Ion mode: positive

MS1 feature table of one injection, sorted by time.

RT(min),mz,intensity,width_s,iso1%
6.27,253.235,2.5e3,3,-
6.28,329.209,5.5e3,3,-
6.28,297.261,4.4e3,3,-
6.28,434.185,2.4e3,4,-
6.28,476.273,1.1e4,3,23
6.28,492.240,7.7e3,3,-
6.28,151.096,5.6e3,2,-
6.28,691.462,5.1e3,3,-
6.28,729.420,4.9e3,3,36
6.28,389.303,4.5e3,4,26
6.28,375.205,3.1e3,4,-
6.28,401.286,2.5e3,3,-
6.28,538.244,2.2e3,3,-
6.29,451.192,1.5e4,10,22
6.29,530.323,1.2e4,5,25
6.29,246.623,9.7e3,3,-
6.29,436.282,8.5e3,3,-
6.29,336.309,6.8e3,3,-
6.29,729.412,4.3e3,3,40
6.29,449.197,4.1e3,3,23
6.29,708.760,3.3e3,2,-
6.29,352.304,3.0e3,3,25
6.29,255.631,2.5e3,3,-
6.29,380.335,3.7e3,3,27
6.30,664.725,1.1e4,2,-
6.30,692.488,2.7e3,3,33
6.31,647.435,9.0e3,3,-
6.31,685.391,7.1e3,3,36
6.31,494.290,5.6e3,3,48
6.31,279.092,9.1e3,13,-
6.31,586.303,5.3e3,3,41
6.31,177.957,4.9e3,4,-
6.31,665.258,4.6e3,3,39
6.31,664.241,3.7e3,3,-
6.31,343.194,3.2e3,3,40
6.31,423.734,3.0e3,4,-
6.31,681.234,2.7e3,4,-
6.31,304.609,2.4e3,3,-
6.31,557.286,2.3e3,3,-
6.31,311.619,2.2e3,3,-
6.31,648.270,2.2e3,3,51
6.32,564.315,1.4e4,3,34
6.32,301.634,1.2e4,3,46
6.32,502.347,1.1e4,3,27
6.32,526.302,9.9e3,3,58
6.32,280.174,9.7e3,3,-
6.32,497.977,9.4e3,2,-
6.32,507.325,8.7e3,2,73
6.32,289.177,8.3e3,3,-
6.32,595.255,6.6e3,3,27
6.32,602.273,6.5e3,3,-
6.32,318.118,6.3e3,3,-
6.32,618.247,5.8e3,3,-
6.32,356.527,5.3e3,2,42
6.32,524.299,5.2e3,3,37
6.32,557.797,4.9e3,3,44
6.32,762.977,4.5e3,2,73
6.32,991.672,4.4e3,2,51
6.32,258.643,4.1e3,3,40
6.32,297.147,4.0e3,3,35
6.32,374.187,3.9e3,3,42
6.32,326.112,3.7e3,3,42
6.32,619.262,3.6e3,3,34
6.32,565.780,3.3e3,3,-
6.32,327.120,3.0e3,4,54
6.32,534.788,2.9e3,3,-
6.32,846.459,2.8e3,3,45
6.32,296.624,2.7e3,4,-
6.32,522.797,2.5e3,2,-
6.32,319.606,2.5e3,3,-
6.32,567.261,2.3e3,3,-
6.32,518.816,2.2e3,3,-
6.32,525.298,2.2e3,3,-
6.32,260.159,2.1e3,4,-
6.32,603.409,1.3e4,3,-
6.32,641.365,9.2e3,3,29
6.32,570.263,3.1e3,3,-
6.32,258.130,2.9e3,4,-
6.33,528.311,7.9e3,3,30
6.33,648.462,4.1e3,3,-
6.33,321.181,3.6e3,3,36
6.33,442.709,2.5e3,3,-
6.33,303.231,2.1e3,3,-
6.34,604.436,5.6e3,3,34
6.34,544.337,5.0e3,3,21
6.34,435.215,4.0e3,8,-
6.35,280.657,7.7e3,3,-
6.35,434.187,3.0e3,8,-
6.35,560.407,7.4e3,3,28
6.35,357.144,3.4e3,21,25
6.36,233.190,3.2e3,5,-
6.36,553.311,1.3e4,4,26
6.36,299.165,7.0e3,3,-
6.36,321.145,2.3e3,3,-
6.36,215.924,2.1e3,4,-
6.37,488.583,9.9e3,3,-
6.37,483.202,3.1e3,3,-
6.37,493.540,2.8e3,2,-
6.37,118.065,1.4e4,98,-
6.37,509.286,1.0e4,3,28
